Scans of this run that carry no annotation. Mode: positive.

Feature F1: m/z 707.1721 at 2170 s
707.1691[100] 525.2293[3] 446.1209[2] 432.0917[4] 431.0891[6] 430.0889[3] 429.0873[3] 373.1013[3] 372.1004[3] 371.1011[2] 361.0266[4] 360.0304[2] 359.0330[2] 358.0714[3] 357.0681[10] 356.0715[7] 355.0745[11] 343.0226[3] 301.0678[2] 300.0637[5] 299.0655[3] 283.0463[3] 281.0511[2] 226.9500[5] 226.0625[3] 225.0632[5] 223.0634[3] 149.0427[2]

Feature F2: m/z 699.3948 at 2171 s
699.3952[100] 554.3433[8] 553.3380[18] 503.2529[17] 445.1201[8] 429.0886[44] 408.2848[18] 407.2773[33] 371.1018[50] 362.9289[9] 360.0287[12] 359.0265[37] 357.0720[7] 356.0753[16] 355.0704[71] 341.0197[18] 315.1052[14] 300.0690[9] 299.0603[32] 297.0837[29] 285.0118[11] 281.0499[18] 226.9525[30] 225.0427[8] 224.0660[10] 223.0654[27] 158.9625[7] 149.0455[7]

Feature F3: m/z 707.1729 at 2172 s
707.1668[100] 431.0854[6] 430.0869[3] 429.0862[2] 373.0957[3] 372.1012[3] 371.0994[3] 361.0280[4] 360.0283[4] 359.0587[2] 359.0231[2] 358.0670[4] 357.0685[9] 356.0681[5] 355.0694[6] 343.0092[2] 301.0568[3] 299.0631[4] 298.0773[2] 297.0758[3] 281.0477[4] 226.9518[3] 225.0597[4] 224.0613[5] 223.0624[6] 208.0339[2] 167.0520[2] 149.0458[2]

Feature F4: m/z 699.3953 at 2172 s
699.3912[100] 553.3323[11] 503.2434[22] 446.1174[6] 445.1184[10] 429.0865[22] 408.2820[6] 407.2759[25] 372.1024[12] 371.1005[32] 362.9215[10] 360.0312[6] 359.0283[17] 357.0695[8] 356.0686[28] 355.0690[69] 341.0179[10] 315.1063[19] 300.0572[6] 299.0610[21] 297.0795[19] 294.9427[6] 285.0089[13] 281.0487[7] 226.9513[48] 223.0634[39] 211.1306[7] 158.9656[8]

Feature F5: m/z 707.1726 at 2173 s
707.1666[100] 447.1170[4] 446.1192[2] 432.0869[3] 431.0848[3] 429.0867[2] 373.0995[4] 372.0983[5] 371.1012[6] 361.0270[3] 360.0282[3] 359.0640[2] 359.0281[3] 358.0692[3] 357.0641[12] 356.0689[5] 355.0694[10] 301.0580[4] 300.0642[3] 299.0757[4] 297.0817[5] 287.0036[2] 281.0522[4] 226.9511[3] 225.0597[2] 224.0638[4] 223.0634[6] 149.0442[3]

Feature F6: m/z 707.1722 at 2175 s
707.1677[100] 447.1167[2] 431.0880[3] 430.0876[2] 429.0851[2] 374.1050[2] 373.0943[3] 372.1012[4] 371.1019[3] 361.0256[2] 360.0281[2] 359.0670[3] 359.0273[2] 358.0698[2] 357.0678[10] 356.0697[5] 355.0696[6] 343.0163[2] 302.0608[2] 301.0600[2] 299.0735[3] 297.0829[3] 286.0037[2] 281.0523[3] 225.0583[2] 224.0660[3] 223.0646[4] 147.0646[2]

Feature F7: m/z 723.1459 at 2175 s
723.1379[46] 721.3688[48] 705.5852[7] 527.2332[14] 526.2255[19] 525.2273[100] 411.2499[7] 361.1049[8] 251.0497[10] 233.1118[9] 230.9644[9] 226.9514[12] 177.1151[7] 177.0119[7] 123.1145[7] 107.9650[7]

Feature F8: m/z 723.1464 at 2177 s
723.1425[54] 721.3749[22] 543.2304[5] 527.2280[12] 526.2324[49] 525.2281[100] 448.9059[6] 336.9228[6] 291.2381[5] 270.9771[5] 251.0526[9] 226.9513[5] 215.0967[5] 188.9473[6] 131.0726[6]

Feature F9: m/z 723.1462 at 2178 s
723.1512[33] 721.3738[34] 544.2471[5] 527.2333[8] 526.2318[15] 525.2298[100] 469.9381[6] 447.9031[4] 393.2943[5] 362.9183[8] 353.2112[6] 335.2577[6] 334.2427[5] 319.9062[5] 294.9355[6] 251.0499[17] 234.9133[6] 226.9549[7] 215.1017[5] 214.1433[6] 194.1294[6] 177.1145[5] 165.0883[7] 158.9636[9] 133.0865[6] 117.0946[5] 115.0765[5]

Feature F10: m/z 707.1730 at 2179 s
707.1677[100] 447.1148[2] 432.0904[2] 431.0860[3] 430.0916[2] 429.0880[3] 375.0964[2] 374.0961[2] 373.1000[3] 372.1046[3] 371.1046[4] 361.0274[3] 360.0250[2] 359.0286[4] 358.0695[2] 357.0677[7] 356.0707[8] 355.0701[8] 341.0204[3] 301.0600[3] 300.0643[3] 299.0601[6] 298.0827[2] 297.0834[3] 283.0529[2] 225.0580[3] 224.0632[2] 223.0645[7]

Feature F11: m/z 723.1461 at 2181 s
723.1425[33] 721.3700[39] 527.2250[5] 526.2313[37] 525.2272[100] 404.9059[7] 336.9222[7] 335.2481[6] 291.2303[5] 283.1640[7] 273.2119[7] 251.0517[6] 200.9613[9] 177.1107[7] 165.0877[8] 149.0958[8] 149.0181[7] 145.0256[7] 133.0910[6]

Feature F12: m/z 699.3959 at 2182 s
699.3944[100] 553.3372[9] 504.2503[5] 503.2465[15] 445.1234[9] 430.0901[13] 429.0896[35] 415.0396[6] 408.2795[6] 407.2782[27] 373.0866[5] 372.1010[8] 371.1026[38] 362.9301[7] 359.0292[22] 356.0709[21] 355.0714[72] 316.1104[4] 315.1052[11] 299.0629[25] 298.0854[6] 297.0824[12] 294.9395[11] 285.0079[9] 281.0527[9] 226.9525[28] 224.0622[6] 223.0629[33]

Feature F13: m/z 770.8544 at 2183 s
631.6102[7] 588.2897[7] 498.9104[5] 467.1033[8] 431.9196[6] 430.9139[59] 364.9360[9] 362.9211[32] 295.9474[5] 294.9431[36] 230.9227[10] 227.9556[22] 226.9521[100] 184.0703[6] 177.1103[8] 158.9630[33] 131.0739[9] 105.0698[9]

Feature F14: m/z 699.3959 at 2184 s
699.3917[74] 553.3276[8] 503.2467[16] 446.1185[7] 445.1187[10] 430.0902[13] 429.0909[41] 408.2805[6] 407.2769[26] 372.1053[15] 371.1008[42] 360.0266[10] 359.0290[26] 357.0679[8] 356.0697[24] 355.0706[100] 341.0193[13] 315.1036[22] 299.0620[30] 297.0843[11] 294.9404[13] 282.0530[6] 281.0514[13] 226.9524[20] 225.0413[5] 224.0631[8] 223.0643[30] 211.1292[7]

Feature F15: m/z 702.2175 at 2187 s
700.3983[10] 699.3871[14] 445.1202[15] 431.0863[11] 430.0902[19] 429.0908[33] 407.2743[10] 373.0970[16] 372.1020[25] 371.1020[44] 360.0273[10] 359.0304[34] 357.0693[25] 356.0719[42] 355.0708[100] 341.0182[10] 300.0641[11] 299.0636[34] 298.0864[10] 297.0832[18] 294.9406[11] 285.0114[13] 281.0515[13] 267.0021[8] 226.9520[38] 225.0468[9] 224.0650[14] 223.0650[59]

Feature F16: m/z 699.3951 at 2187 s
699.3905[22] 503.2504[6] 445.1212[16] 430.0910[17] 429.0890[36] 407.2808[12] 373.0795[7] 372.1045[16] 371.1028[47] 360.0311[8] 359.0291[33] 357.0717[6] 356.0725[25] 355.0711[100] 341.0177[9] 300.0629[8] 299.0623[44] 298.0818[5] 297.0828[15] 294.9402[15] 285.0130[8] 281.0514[11] 226.9523[39] 225.0456[6] 223.0635[43] 211.1317[5] 158.9639[11] 149.0461[9]

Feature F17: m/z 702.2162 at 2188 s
699.3940[6] 445.1205[8] 431.0853[9] 430.0887[10] 429.0904[35] 373.0950[9] 372.1028[19] 371.1020[37] 361.0284[7] 360.0312[11] 359.0292[37] 357.0667[19] 356.0707[31] 355.0705[100] 341.0177[13] 301.0643[7] 300.0634[10] 299.0639[32] 297.0837[21] 294.9435[8] 285.0113[11] 281.0506[12] 226.9514[30] 225.0435[12] 224.0636[13] 223.0636[45] 158.9658[6] 149.0441[8]

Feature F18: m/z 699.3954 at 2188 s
699.3898[15] 446.1167[5] 445.1192[11] 430.0894[11] 429.0899[27] 407.2759[5] 372.1010[10] 371.1036[38] 361.0316[7] 360.0265[10] 359.0282[37] 357.0671[11] 356.0702[23] 355.0715[100] 341.0185[16] 300.0609[9] 299.0625[27] 297.0836[18] 285.0089[12] 281.0523[12] 239.0979[8] 226.9522[25] 225.0412[7] 224.0647[5] 223.0635[40] 167.0563[8] 158.9666[7] 149.0450[6]

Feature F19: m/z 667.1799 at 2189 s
430.0895[15] 429.0905[12] 418.9985[13] 400.9863[10] 362.9301[11] 361.0287[16] 360.0286[24] 359.0286[100] 356.0659[11] 355.0694[32] 341.0167[38] 299.0630[10] 295.1058[19] 294.9376[10] 285.0090[18] 281.0518[20] 240.0945[15] 239.0935[24] 226.9526[24] 225.0428[24] 222.0880[9] 221.0842[25] 207.0299[11] 190.9150[9] 167.0545[12] 158.9645[13] 149.0439[15] 138.0715[10]

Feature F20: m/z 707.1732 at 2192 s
707.1703[100] 432.0865[2] 431.0879[3] 430.0882[2] 429.0890[2] 375.0899[1] 373.0971[4] 372.1009[2] 371.1024[3] 362.0262[2] 361.0256[2] 360.0288[4] 359.0265[2] 358.0706[2] 357.0683[6] 356.0705[7] 355.0710[9] 342.0157[2] 301.0599[1] 300.0647[2] 299.0712[3] 298.0815[1] 297.0855[2] 281.0515[2] 226.9518[2] 225.0625[3] 224.0633[2] 223.0647[4]

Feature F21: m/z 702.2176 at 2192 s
445.1206[11] 431.0879[8] 430.0900[18] 429.0892[31] 373.0954[14] 372.1020[14] 371.1028[50] 362.9268[11] 361.0295[6] 360.0305[10] 359.0295[25] 358.0710[7] 357.0680[28] 356.0725[39] 355.0708[100] 341.0190[15] 300.0655[6] 299.0632[30] 297.0828[16] 294.9403[7] 285.0132[16] 281.0512[16] 226.9521[27] 225.0458[12] 224.0653[14] 223.0648[58] 207.0317[9] 149.0440[7]

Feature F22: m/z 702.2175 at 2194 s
446.1184[5] 445.1223[8] 431.0837[6] 430.0905[15] 429.0896[32] 373.0947[11] 372.1017[15] 371.1020[35] 362.9296[6] 361.0284[6] 360.0304[8] 359.0293[27] 357.0681[21] 356.0718[34] 355.0705[100] 341.0185[14] 301.0616[6] 300.0628[6] 299.0630[27] 297.0837[19] 285.0078[7] 281.0510[15] 266.9991[5] 226.9529[16] 225.0457[8] 224.0652[9] 223.0641[50] 149.0466[6]

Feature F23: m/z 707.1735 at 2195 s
707.1700[100] 432.0887[2] 431.0862[5] 430.0908[2] 429.0899[3] 375.0845[1] 373.0998[3] 372.1058[4] 371.0992[3] 361.0275[2] 360.0307[1] 359.0739[2] 359.0339[2] 358.0691[3] 357.0686[10] 356.0722[7] 355.0724[6] 341.0143[2] 301.0593[2] 300.0631[1] 299.0712[3] 297.0817[2] 285.0119[3] 283.0505[2] 281.0505[2] 224.0656[2] 223.0648[5] 149.0455[1]

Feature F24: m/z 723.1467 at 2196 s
723.1439[100] 356.0708[8] 339.0060[10] 294.9327[16] 266.9381[10] 227.9704[12] 226.9554[6] 200.9680[10] 191.1097[10] 158.9600[9] 133.0890[8] 117.0726[8]

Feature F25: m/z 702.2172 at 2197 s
445.1221[7] 431.0873[7] 430.0901[13] 429.0880[30] 373.0948[10] 372.1015[14] 371.1019[37] 362.9245[7] 361.0270[7] 360.0302[7] 359.0290[20] 357.0684[15] 356.0710[32] 355.0702[100] 342.0212[6] 341.0176[9] 300.0624[8] 299.0620[32] 298.0828[5] 297.0821[18] 285.0096[10] 281.0507[11] 226.9522[24] 225.0456[10] 224.0650[10] 223.0641[46] 167.0559[6] 149.0447[7]

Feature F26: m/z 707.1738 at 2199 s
707.1705[100] 447.1190[1] 432.0889[2] 431.0876[3] 430.0896[1] 429.0910[1] 375.1080[1] 373.1017[3] 372.1024[2] 371.1021[2] 362.0267[1] 361.0304[2] 359.0696[1] 359.0280[2] 358.0691[2] 357.0687[8] 356.0720[6] 355.0707[8] 342.0210[1] 301.0607[2] 300.0633[2] 299.0625[3] 297.0831[2] 286.0166[1] 285.0144[1] 281.0519[1] 224.0672[2] 223.0635[2]

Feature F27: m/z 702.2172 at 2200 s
446.1206[6] 445.1223[7] 431.0903[6] 430.0883[14] 429.0907[28] 373.0942[6] 372.1031[12] 371.1024[39] 361.0252[4] 360.0287[9] 359.0292[20] 358.0659[5] 357.0687[23] 356.0724[29] 355.0717[100] 341.0174[14] 300.0645[5] 299.0632[31] 298.0836[5] 297.0817[17] 285.0122[15] 281.0514[11] 226.9530[20] 225.0455[7] 224.0650[7] 223.0648[45] 167.0553[5]

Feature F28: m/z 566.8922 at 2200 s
565.2939[6] 563.3936[6] 531.3906[7] 365.2740[6] 339.1496[7] 310.3127[7] 294.9412[6] 278.2875[6] 269.2536[7] 228.9525[5] 227.9577[11] 226.9511[100] 158.9652[42] 158.8807[9] 90.9890[9]

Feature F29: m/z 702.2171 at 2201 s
445.1215[8] 431.0876[8] 430.0904[16] 429.0885[32] 373.0979[11] 372.1028[12] 371.1032[35] 360.0309[7] 359.0297[32] 357.0712[13] 356.0710[28] 355.0703[100] 341.0181[10] 301.0596[7] 300.0638[9] 299.0632[27] 298.0853[5] 297.0830[14] 285.0094[13] 282.0515[5] 281.0522[14] 267.0020[6] 239.0931[5] 226.9522[15] 225.0448[10] 224.0644[7] 223.0642[33] 207.0327[5]

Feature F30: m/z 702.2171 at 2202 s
446.1188[5] 445.1190[8] 431.0873[7] 430.0922[14] 429.0895[29] 373.0949[7] 372.1011[16] 371.1016[37] 361.0284[6] 360.0309[12] 359.0285[27] 357.0672[18] 356.0713[28] 355.0708[100] 341.0190[11] 300.0638[7] 299.0633[28] 298.0824[5] 297.0832[15] 285.0098[8] 281.0515[10] 267.0003[4] 226.9519[18] 225.0452[6] 224.0644[9] 223.0638[49] 167.0564[5] 149.0448[5]

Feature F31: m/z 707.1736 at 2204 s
707.1680[100] 432.0886[1] 431.0853[5] 430.0908[2] 429.0892[1] 373.0983[4] 372.1007[2] 371.1009[2] 361.0272[2] 359.0271[2] 358.0683[3] 357.0696[8] 356.0713[7] 355.0707[7] 343.0182[1] 342.0164[1] 341.0187[1] 301.0601[2] 300.0621[2] 299.0631[2] 298.0815[1] 283.0479[1] 281.0520[1] 226.9507[1] 225.0603[2] 224.0650[2] 223.0647[4] 149.0432[1]

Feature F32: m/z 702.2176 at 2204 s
446.1194[6] 445.1198[10] 431.0846[9] 430.0901[13] 429.0883[36] 373.0966[10] 372.1024[16] 371.1017[43] 361.0269[5] 360.0294[9] 359.0287[24] 357.0674[23] 356.0707[40] 355.0706[100] 342.0199[6] 341.0178[12] 301.0606[8] 300.0618[7] 299.0627[22] 298.0815[6] 297.0813[21] 285.0104[17] 281.0507[11] 226.9513[13] 225.0446[9] 224.0643[9] 223.0635[44] 149.0449[5]

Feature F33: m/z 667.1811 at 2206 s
432.0828[10] 431.0943[11] 430.0939[16] 429.0877[28] 361.0286[40] 360.0290[57] 359.0294[100] 358.0777[9] 357.0642[10] 356.0658[28] 355.0749[31] 343.0212[21] 341.0179[52] 301.0648[10] 300.0570[10] 299.0622[22] 285.0102[13] 281.0508[13] 266.9966[9] 264.2692[10] 239.0958[40] 226.9513[28] 225.0436[19] 221.0860[18] 158.9643[12] 149.0452[37] 147.0654[22] 138.0543[10]

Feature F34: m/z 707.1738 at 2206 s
707.1701[100] 447.1195[2] 432.0856[2] 431.0869[4] 430.0929[3] 429.0881[2] 374.1006[1] 373.0981[4] 372.1018[2] 371.1003[4] 361.0282[3] 360.0299[2] 359.0658[1] 359.0288[2] 358.0708[2] 357.0692[9] 356.0713[8] 355.0706[9] 343.0158[1] 301.0605[2] 300.0657[2] 299.0675[2] 298.0835[1] 286.0094[1] 281.0520[1] 225.0620[2] 224.0649[2] 223.0643[4]

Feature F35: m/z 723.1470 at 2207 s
723.1412[100] 721.3640[13] 552.2537[14] 551.2433[10] 465.2076[13] 430.9156[20] 413.2407[13] 365.2737[13] 362.9119[11] 336.9241[18] 312.9484[13] 291.2345[9] 259.9098[15] 226.9518[26] 207.1420[13] 158.9633[13] 131.0669[12]

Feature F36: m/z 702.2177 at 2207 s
446.1187[5] 445.1206[9] 431.0874[8] 430.0908[14] 429.0890[30] 373.0963[9] 372.1017[15] 371.1023[41] 360.0271[8] 359.0296[25] 357.0690[22] 356.0714[29] 355.0703[100] 341.0199[10] 300.0630[6] 299.0627[25] 298.0853[7] 297.0828[15] 285.0094[11] 281.0528[14] 226.9533[13] 225.0457[7] 224.0639[7] 223.0638[34] 149.0448[6]

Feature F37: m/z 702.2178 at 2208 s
447.1188[6] 445.1204[12] 432.0824[5] 431.0888[6] 430.0891[12] 429.0889[38] 373.0958[7] 372.1038[16] 371.1018[45] 361.0266[6] 360.0280[10] 359.0289[36] 357.0687[22] 356.0719[40] 355.0711[100] 341.0165[10] 300.0612[11] 299.0614[29] 298.0827[7] 297.0820[19] 285.0098[11] 281.0517[12] 226.9516[15] 225.0464[9] 224.0636[10] 223.0643[45] 207.0335[5] 149.0446[5]

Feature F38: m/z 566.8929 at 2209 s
565.2913[6] 479.2453[6] 331.2095[8] 317.1302[8] 309.2027[6] 296.9562[8] 261.1452[6] 227.9585[6] 227.1964[5] 226.9506[100] 159.9676[10] 158.9649[47] 129.9854[7]

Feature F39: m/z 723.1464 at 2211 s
723.1453[100] 552.2441[5] 552.1517[7] 551.2463[8] 540.8749[7] 477.0985[7] 472.9037[9] 336.9270[7] 286.1439[7] 270.9824[8] 245.9595[8] 226.9518[11]

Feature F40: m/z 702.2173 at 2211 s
445.1198[7] 431.0872[6] 430.0901[9] 429.0907[29] 373.0964[8] 372.1029[19] 371.1022[47] 361.0300[6] 360.0287[7] 359.0288[19] 358.0712[5] 357.0695[18] 356.0723[32] 355.0708[100] 341.0183[12] 301.0599[5] 300.0641[6] 299.0626[21] 298.0834[5] 297.0831[18] 285.0121[6] 281.0515[12] 226.9529[12] 225.0440[7] 224.0648[5] 223.0645[39] 149.0449[5]

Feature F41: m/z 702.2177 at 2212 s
445.1188[7] 431.0878[7] 430.0887[10] 429.0893[26] 373.0938[7] 372.1014[12] 371.1012[40] 361.0257[4] 360.0288[7] 359.0289[29] 357.0682[15] 356.0708[33] 355.0701[100] 341.0192[8] 300.0618[5] 299.0628[23] 298.0812[6] 297.0826[17] 285.0094[8] 281.0511[11] 226.9521[11] 225.0447[8] 224.0648[9] 223.0634[48] 167.0551[5] 149.0448[6]

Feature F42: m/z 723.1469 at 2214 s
723.1440[100] 671.1977[7] 552.2490[6] 551.2368[5] 362.9346[7] 318.8888[10] 294.9457[8] 259.1183[7] 226.9518[15] 215.1621[8] 200.9532[7] 175.1070[8] 135.0043[8]

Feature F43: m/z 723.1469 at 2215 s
723.1396[100] 721.5273[6] 549.3018[5] 467.0960[5] 463.3065[8] 451.1469[6] 423.1387[7] 404.9251[6] 362.9281[6] 336.9268[5] 311.2420[6] 294.9459[6] 265.9602[7] 239.0948[6] 227.9563[6] 226.9518[12] 173.0928[6] 158.9651[5]

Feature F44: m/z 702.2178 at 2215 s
446.1224[4] 445.1218[6] 431.0879[9] 430.0906[15] 429.0898[30] 373.0938[9] 372.1030[16] 371.1019[35] 361.0282[5] 360.0292[7] 359.0298[20] 358.0686[4] 357.0691[22] 356.0726[32] 355.0717[100] 341.0197[11] 300.0647[7] 299.0633[33] 297.0833[17] 285.0104[10] 281.0529[14] 226.9527[13] 225.0471[7] 224.0660[8] 223.0645[47] 167.0560[4] 149.0459[4]

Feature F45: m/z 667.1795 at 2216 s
430.0915[13] 429.0895[41] 361.0267[28] 360.0326[35] 359.0299[100] 357.0667[11] 356.0677[12] 355.0708[55] 343.0108[15] 342.0191[14] 341.0207[44] 299.0615[26] 295.1054[9] 285.0114[18] 281.0524[16] 267.0014[11] 241.1006[12] 239.0961[13] 226.9547[17] 226.0433[10] 225.0453[13] 223.0626[14] 222.0912[11] 221.0857[17] 168.0636[9] 158.9648[10] 149.0449[21] 147.0659[21]

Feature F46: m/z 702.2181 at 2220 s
445.1203[6] 431.0876[10] 430.0911[12] 429.0892[28] 373.0953[8] 372.1024[18] 371.1020[40] 361.0249[6] 360.0284[7] 359.0293[24] 357.0689[19] 356.0716[38] 355.0715[100] 341.0194[10] 301.0618[6] 300.0632[8] 299.0628[29] 298.0854[5] 297.0829[18] 285.0107[9] 281.0522[12] 267.0000[5] 226.9518[6] 225.0462[8] 224.0646[8] 223.0642[39] 167.0563[5] 149.0456[5]

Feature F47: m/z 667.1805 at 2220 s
431.0897[11] 430.0891[13] 429.0865[26] 419.0053[7] 400.9842[8] 361.0249[24] 360.0287[47] 359.0297[100] 358.0629[10] 357.0687[16] 356.0684[21] 355.0722[36] 341.0193[43] 300.0575[10] 299.0604[14] 286.0069[10] 285.0124[16] 281.0505[16] 266.9995[19] 240.0936[11] 239.0949[19] 227.0378[9] 225.0437[29] 221.0857[15] 207.0350[12] 167.0553[9] 149.0439[32] 147.0668[24]

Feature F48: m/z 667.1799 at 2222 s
432.0836[7] 431.0805[10] 430.0936[14] 429.0897[29] 420.9993[8] 361.0275[12] 360.0306[26] 359.0295[100] 357.0721[8] 356.0750[19] 355.0706[40] 342.0201[9] 341.0166[46] 301.0641[9] 299.0620[14] 286.0038[9] 285.0110[18] 281.0522[10] 267.0059[15] 239.0949[30] 226.9496[9] 226.0412[8] 225.0429[31] 221.0858[19] 207.0307[8] 167.0557[21] 149.0452[18] 147.0676[22]

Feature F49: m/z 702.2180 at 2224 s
445.1216[6] 431.0891[9] 430.0924[12] 429.0907[29] 373.0974[7] 372.1050[11] 371.1033[44] 361.0288[4] 360.0302[7] 359.0300[27] 357.0701[18] 356.0727[32] 355.0725[100] 341.0202[9] 301.0616[4] 300.0638[6] 299.0638[22] 298.0840[5] 297.0839[17] 285.0116[8] 281.0526[12] 225.0457[6] 224.0659[9] 223.0649[37] 149.0460[6]

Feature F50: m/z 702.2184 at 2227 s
445.1206[8] 431.0870[6] 430.0900[11] 429.0896[27] 373.0972[7] 372.1029[12] 371.1023[32] 360.0288[7] 359.0287[23] 357.0689[16] 356.0715[30] 355.0708[100] 341.0182[11] 300.0634[7] 299.0633[20] 298.0844[5] 297.0829[12] 285.0106[6] 281.0520[14] 225.0467[5] 224.0655[9] 223.0645[36] 149.0450[5]

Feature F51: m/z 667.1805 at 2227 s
431.0888[16] 430.0916[20] 429.0881[38] 362.0299[9] 361.0268[27] 360.0292[40] 359.0280[100] 357.0655[13] 356.0716[10] 355.0713[52] 345.9750[8] 344.0248[9] 343.0137[8] 342.0188[18] 341.0170[46] 300.0609[14] 299.0612[15] 285.0090[15] 281.0529[15] 267.0010[9] 239.0946[33] 226.0465[10] 225.0444[30] 221.0841[25] 167.0564[12] 151.0446[10] 149.0461[23] 147.0663[12]

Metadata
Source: Pseudomonas aeruginosa
MS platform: maXis
Preparation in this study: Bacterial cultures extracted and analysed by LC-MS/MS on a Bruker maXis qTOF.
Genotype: phzF2 transposon insertion mutant
Strain: PAO1 phzF2 transposon mutant
Treatment: Pseudomonas quinolone signal
Dataset: Paeruginosa PAO1 - PhzF2 metabolomics
Repository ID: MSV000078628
